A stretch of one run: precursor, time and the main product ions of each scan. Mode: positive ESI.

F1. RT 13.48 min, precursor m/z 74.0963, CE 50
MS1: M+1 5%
peak_list = [
    (46.0651, 11),
    (74.0964, 100)
]

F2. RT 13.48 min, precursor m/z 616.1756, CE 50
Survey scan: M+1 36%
peak_list = [
    (239.9483, 9),
    (275.0970, 11),
    (416.1570, 12),
    (416.2385, 10),
    (477.1385, 9),
    (482.1156, 12),
    (497.1403, 61),
    (498.1518, 91),
    (557.1627, 84),
    (616.1754, 100)
]

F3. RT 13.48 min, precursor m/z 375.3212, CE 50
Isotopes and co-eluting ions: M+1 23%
peak_list = [
    (56.4092, 81),
    (61.4564, 87),
    (68.3919, 88),
    (113.1125, 81),
    (146.8893, 86),
    (149.3210, 82),
    (295.8314, 95),
    (300.6489, 100)
]

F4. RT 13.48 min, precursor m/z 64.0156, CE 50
peak_list = [
    (40.9104, 94),
    (48.6609, 100),
    (53.3439, 84),
    (59.2047, 84)
]

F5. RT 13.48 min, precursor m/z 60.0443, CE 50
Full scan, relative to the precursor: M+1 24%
peak_list = [
    (42.0338, 2),
    (43.0178, 37),
    (60.0443, 100)
]

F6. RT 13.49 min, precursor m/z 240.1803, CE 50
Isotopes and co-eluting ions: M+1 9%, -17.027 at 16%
peak_list = [
    (54.7111, 98),
    (69.6030, 99),
    (70.2750, 84),
    (78.1275, 84),
    (79.1950, 82),
    (82.3904, 100),
    (114.7031, 87)
]

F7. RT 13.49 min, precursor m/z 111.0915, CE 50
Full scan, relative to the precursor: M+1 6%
peak_list = [
    (70.0651, 18),
    (111.0916, 100)
]

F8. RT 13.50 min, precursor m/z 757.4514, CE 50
peak_list = [
    (400.1952, 97),
    (405.8155, 80),
    (411.9429, 87),
    (466.4367, 89),
    (497.5723, 88),
    (555.2805, 86),
    (608.1808, 100),
    (610.6557, 92),
    (666.8615, 96),
    (702.7895, 89),
    (743.1044, 81)
]

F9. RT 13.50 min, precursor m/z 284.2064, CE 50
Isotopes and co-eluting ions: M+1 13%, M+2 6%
peak_list = [
    (118.3364, 86),
    (163.1808, 100),
    (191.7810, 90),
    (200.3529, 89),
    (209.2882, 92)
]

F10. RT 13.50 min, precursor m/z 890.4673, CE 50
peak_list = [
    (423.1935, 62),
    (619.3481, 56),
    (767.4498, 100)
]

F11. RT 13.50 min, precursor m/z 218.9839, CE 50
peak_list = [
    (65.0387, 63),
    (93.0337, 100),
    (98.8957, 36),
    (114.9935, 34),
    (121.0286, 78),
    (161.1160, 34)
]

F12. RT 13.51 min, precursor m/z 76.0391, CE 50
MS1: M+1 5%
peak_list = [
    (40.0537, 50),
    (52.0510, 43),
    (56.8017, 59),
    (72.5210, 46),
    (76.0392, 100)
]

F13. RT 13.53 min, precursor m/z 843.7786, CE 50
peak_list = [
    (110.0711, 100),
    (120.0808, 31),
    (126.8757, 14),
    (129.1026, 35)
]

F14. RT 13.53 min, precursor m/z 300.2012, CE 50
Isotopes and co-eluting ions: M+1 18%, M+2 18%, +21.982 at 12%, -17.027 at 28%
peak_list = [
    (65.1110, 91),
    (69.0628, 100)
]

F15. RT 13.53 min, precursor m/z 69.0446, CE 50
peak_list = [
    (40.4394, 11),
    (69.0447, 100)
]

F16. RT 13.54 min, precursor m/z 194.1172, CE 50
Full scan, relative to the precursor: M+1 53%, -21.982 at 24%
peak_list = [
    (58.0650, 33),
    (107.0489, 34),
    (135.0437, 100),
    (149.0212, 7),
    (194.1171, 58)
]

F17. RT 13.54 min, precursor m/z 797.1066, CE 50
peak_list = [
    (477.2519, 100)
]

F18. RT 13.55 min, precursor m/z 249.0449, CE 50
peak_list = [
    (77.0095, 57),
    (77.0274, 100),
    (104.9893, 39),
    (124.0185, 83)
]

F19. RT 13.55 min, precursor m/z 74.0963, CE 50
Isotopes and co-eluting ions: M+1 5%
peak_list = [
    (46.0651, 10),
    (74.0964, 100)
]

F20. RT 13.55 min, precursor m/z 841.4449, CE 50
peak_list = [
    (767.4446, 100),
    (829.3237, 91)
]

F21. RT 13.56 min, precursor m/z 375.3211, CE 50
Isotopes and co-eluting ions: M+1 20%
peak_list = [
    (56.2985, 80),
    (65.8857, 84),
    (75.7837, 100),
    (94.7159, 94),
    (96.6881, 80),
    (103.6006, 83),
    (180.8036, 96),
    (373.6003, 94)
]

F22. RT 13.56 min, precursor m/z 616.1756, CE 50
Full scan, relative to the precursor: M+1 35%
peak_list = [
    (497.1425, 61),
    (498.1491, 90),
    (557.1639, 85),
    (616.1783, 100)
]

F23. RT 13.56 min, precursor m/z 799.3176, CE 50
peak_list = [
    (401.2610, 92),
    (677.0630, 100)
]

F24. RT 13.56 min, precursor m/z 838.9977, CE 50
peak_list = [
    (91.2784, 68),
    (159.2423, 75),
    (228.4275, 100),
    (417.4929, 74),
    (791.9315, 82)
]

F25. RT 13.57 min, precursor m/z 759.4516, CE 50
peak_list = [
    (84.0809, 81),
    (86.0963, 58),
    (110.0716, 100),
    (120.0810, 31),
    (129.1026, 44),
    (205.1329, 32),
    (416.1330, 29),
    (510.0673, 32)
]

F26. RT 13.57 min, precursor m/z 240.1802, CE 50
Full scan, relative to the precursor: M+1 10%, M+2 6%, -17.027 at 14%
peak_list = [
    (55.3918, 87),
    (56.4902, 77),
    (59.1196, 84),
    (60.1678, 93),
    (80.6997, 100),
    (94.7020, 89),
    (129.8831, 95)
]

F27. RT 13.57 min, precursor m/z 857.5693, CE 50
peak_list = [
    (607.7658, 92),
    (751.4888, 100)
]

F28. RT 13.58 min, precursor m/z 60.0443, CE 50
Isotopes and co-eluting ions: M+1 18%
peak_list = [
    (42.0338, 2),
    (43.0178, 33),
    (60.0443, 100)
]

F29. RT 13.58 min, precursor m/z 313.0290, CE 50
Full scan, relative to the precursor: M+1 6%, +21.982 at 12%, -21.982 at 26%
peak_list = [
    (57.2629, 72),
    (60.7845, 61),
    (63.8951, 56),
    (66.8134, 60),
    (84.6218, 64),
    (140.5932, 69),
    (228.4241, 100),
    (250.2634, 66)
]

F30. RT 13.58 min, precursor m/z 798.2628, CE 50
peak_list = [
    (84.0811, 48),
    (86.0963, 32),
    (110.0711, 100),
    (477.0729, 36),
    (785.0507, 33)
]

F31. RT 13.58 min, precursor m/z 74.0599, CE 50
peak_list = [
    (46.0650, 100),
    (74.0601, 8)
]

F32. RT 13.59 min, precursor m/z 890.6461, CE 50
peak_list = [
    (645.7939, 67),
    (654.3656, 89),
    (890.6568, 100)
]

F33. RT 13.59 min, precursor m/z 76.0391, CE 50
peak_list = [
    (60.2469, 55),
    (63.3574, 54),
    (66.3771, 60),
    (76.0395, 100)
]

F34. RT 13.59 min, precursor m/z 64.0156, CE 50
peak_list = [
    (41.4878, 100),
    (52.4263, 97)
]

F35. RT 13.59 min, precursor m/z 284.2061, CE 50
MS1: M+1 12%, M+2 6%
peak_list = [
    (61.0501, 98),
    (61.1494, 100),
    (62.3266, 99),
    (87.7984, 87),
    (94.4145, 92),
    (184.9654, 88)
]

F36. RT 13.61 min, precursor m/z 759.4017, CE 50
peak_list = [
    (84.0808, 79),
    (86.0962, 43),
    (110.0712, 100),
    (129.1026, 38),
    (301.6996, 27),
    (438.6596, 29)
]

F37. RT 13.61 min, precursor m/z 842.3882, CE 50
peak_list = [
    (89.1013, 18),
    (110.0709, 100),
    (209.1031, 21),
    (360.7616, 19),
    (499.9798, 19),
    (567.4807, 26),
    (832.5343, 23)
]

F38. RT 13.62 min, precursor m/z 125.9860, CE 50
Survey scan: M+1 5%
peak_list = [
    (56.6932, 68),
    (74.5507, 62),
    (79.5328, 57),
    (94.1063, 71),
    (108.0441, 100),
    (109.2880, 68)
]

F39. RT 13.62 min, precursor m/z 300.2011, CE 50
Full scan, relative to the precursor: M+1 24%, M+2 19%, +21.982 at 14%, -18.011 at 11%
peak_list = [
    (59.1913, 100),
    (66.2352, 74),
    (70.4337, 75),
    (95.1194, 88),
    (111.5619, 76),
    (236.3874, 84)
]

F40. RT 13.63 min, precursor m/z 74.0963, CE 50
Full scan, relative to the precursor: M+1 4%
peak_list = [
    (46.0650, 10),
    (74.0963, 100)
]

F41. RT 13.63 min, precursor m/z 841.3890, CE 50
peak_list = [
    (441.1953, 57),
    (480.7567, 55),
    (654.3529, 100),
    (656.3548, 54),
    (767.4437, 80)
]

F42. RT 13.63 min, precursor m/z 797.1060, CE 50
peak_list = [
    (774.4786, 100)
]

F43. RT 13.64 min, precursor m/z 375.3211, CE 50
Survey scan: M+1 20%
peak_list = [
    (108.2824, 91),
    (252.9512, 100),
    (297.2332, 98)
]

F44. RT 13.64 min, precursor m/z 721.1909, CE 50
peak_list = [
    (78.9256, 47),
    (86.0964, 55),
    (110.0710, 100),
    (249.2958, 46),
    (292.3560, 46)
]

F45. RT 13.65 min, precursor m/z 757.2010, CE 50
peak_list = [
    (876.3211, 100),
    (1155.5697, 94)
]

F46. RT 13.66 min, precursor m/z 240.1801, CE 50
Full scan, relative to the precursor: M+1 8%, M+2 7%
peak_list = [
    (51.6899, 99),
    (61.8169, 92),
    (80.9391, 100)
]

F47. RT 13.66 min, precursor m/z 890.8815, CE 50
peak_list = [
    (509.3031, 46),
    (594.3224, 44),
    (654.3565, 51),
    (687.3870, 48),
    (767.4358, 100)
]

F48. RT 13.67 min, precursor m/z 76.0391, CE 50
peak_list = [
    (68.8927, 71),
    (76.0394, 100)
]

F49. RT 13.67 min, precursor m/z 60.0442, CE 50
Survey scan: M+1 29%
peak_list = [
    (42.0337, 2),
    (43.0178, 39),
    (60.0443, 100)
]

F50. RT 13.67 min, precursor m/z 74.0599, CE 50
peak_list = [
    (46.0651, 100),
    (74.0600, 5)
]

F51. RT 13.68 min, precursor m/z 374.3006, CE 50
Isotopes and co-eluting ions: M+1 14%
peak_list = [
    (62.3875, 100),
    (65.1505, 94),
    (85.5246, 93),
    (93.8700, 96),
    (148.4362, 94)
]

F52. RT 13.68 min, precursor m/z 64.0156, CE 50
peak_list = [
    (62.8310, 83),
    (64.1493, 100)
]

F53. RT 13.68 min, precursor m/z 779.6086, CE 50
peak_list = [
    (418.6716, 100)
]

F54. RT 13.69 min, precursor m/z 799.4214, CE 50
peak_list = [
    (593.3000, 100)
]

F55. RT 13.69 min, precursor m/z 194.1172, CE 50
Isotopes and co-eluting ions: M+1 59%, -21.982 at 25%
peak_list = [
    (58.0651, 35),
    (107.0493, 23),
    (135.0439, 100),
    (176.9052, 6),
    (194.1175, 66)
]

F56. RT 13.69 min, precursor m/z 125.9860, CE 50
peak_list = [
    (48.4327, 63),
    (65.7926, 57),
    (81.8478, 58),
    (96.7562, 59),
    (108.0444, 100)
]

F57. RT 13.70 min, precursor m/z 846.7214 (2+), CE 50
peak_list = [
    (150.0417, 84),
    (181.6305, 89),
    (213.2935, 93),
    (265.4572, 89),
    (274.9210, 87),
    (328.8793, 82),
    (371.3809, 88),
    (380.6613, 84),
    (550.8987, 100),
    (651.5563, 94),
    (656.5741, 96),
    (664.9333, 94),
    (700.5201, 93),
    (908.8162, 94),
    (926.7808, 84),
    (988.1123, 85),
    (1159.5455, 81),
    (1468.6362, 95)
]

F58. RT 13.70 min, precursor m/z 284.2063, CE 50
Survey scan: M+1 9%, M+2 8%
peak_list = [
    (55.5873, 74),
    (71.5238, 82),
    (164.4103, 89),
    (164.8670, 78),
    (192.2609, 92),
    (218.4449, 90),
    (276.3781, 100)
]

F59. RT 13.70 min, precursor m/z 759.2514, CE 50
peak_list = [
    (3777.3542, 88),
    (3882.3398, 100),
    (5122.9810, 92)
]

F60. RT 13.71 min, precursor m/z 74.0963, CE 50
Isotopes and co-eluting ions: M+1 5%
peak_list = [
    (46.0651, 11),
    (74.0964, 100)
]

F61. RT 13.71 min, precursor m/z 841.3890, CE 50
peak_list = [
    (841.2224, 72),
    (1040.8663, 93),
    (1054.6002, 100),
    (3491.2549, 88)
]

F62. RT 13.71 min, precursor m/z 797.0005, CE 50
peak_list = [
    (400.1523, 80),
    (498.1902, 85),
    (645.4905, 82),
    (654.3660, 100)
]

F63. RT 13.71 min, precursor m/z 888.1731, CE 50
peak_list = [
    (96.6407, 100),
    (143.1172, 71),
    (310.4074, 68),
    (527.9985, 81),
    (546.0541, 72)
]

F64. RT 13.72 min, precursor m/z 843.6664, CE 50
peak_list = [
    (1072.6665, 83),
    (1645.3302, 92),
    (5406.9756, 100)
]

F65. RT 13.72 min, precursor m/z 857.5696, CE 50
peak_list = [
    (517.0984, 80),
    (739.2856, 100)
]

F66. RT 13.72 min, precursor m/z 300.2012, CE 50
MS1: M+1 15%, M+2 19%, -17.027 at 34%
peak_list = [
    (64.4000, 100),
    (74.9330, 82),
    (169.0351, 81),
    (173.8064, 89)
]

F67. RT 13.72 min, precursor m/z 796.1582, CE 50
peak_list = [
    (110.0714, 100),
    (239.8019, 62),
    (470.8447, 60),
    (471.3596, 63)
]

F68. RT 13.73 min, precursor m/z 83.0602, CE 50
peak_list = [
    (42.0338, 100),
    (83.0601, 23)
]

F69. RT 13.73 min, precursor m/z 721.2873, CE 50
peak_list = [
    (86.0961, 100),
    (110.0713, 79),
    (133.8907, 55),
    (188.0106, 54)
]

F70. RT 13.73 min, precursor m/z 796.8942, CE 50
peak_list = [
    (400.7699, 75),
    (539.8092, 81),
    (654.3506, 100)
]

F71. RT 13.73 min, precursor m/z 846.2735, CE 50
peak_list = [
    (110.0715, 100),
    (129.1023, 42),
    (459.2139, 38),
    (520.5275, 34),
    (537.5455, 37),
    (673.7146, 41)
]

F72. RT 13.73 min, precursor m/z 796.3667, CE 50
peak_list = [
    (84.0806, 88),
    (85.9362, 43),
    (86.0960, 74),
    (110.0708, 100),
    (120.0810, 50),
    (124.8651, 50),
    (729.7713, 48)
]

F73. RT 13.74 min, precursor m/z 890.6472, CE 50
peak_list = [
    (405.2274, 58),
    (467.9158, 54),
    (654.3638, 100),
    (660.8896, 60),
    (767.4579, 80)
]

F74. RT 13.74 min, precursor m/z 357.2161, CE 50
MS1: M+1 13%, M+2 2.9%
peak_list = [
    (58.0651, 43),
    (61.8892, 9),
    (109.8876, 8),
    (168.0691, 32),
    (225.1268, 100),
    (249.7402, 9)
]

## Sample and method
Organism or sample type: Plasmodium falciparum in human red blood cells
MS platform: Thermo Orbitrap Exploris 240
Time: 12 h
Health: infected
Treatment: vehicle (DMSO)
Strain: PfD7-GFP
Material: red blood cells
This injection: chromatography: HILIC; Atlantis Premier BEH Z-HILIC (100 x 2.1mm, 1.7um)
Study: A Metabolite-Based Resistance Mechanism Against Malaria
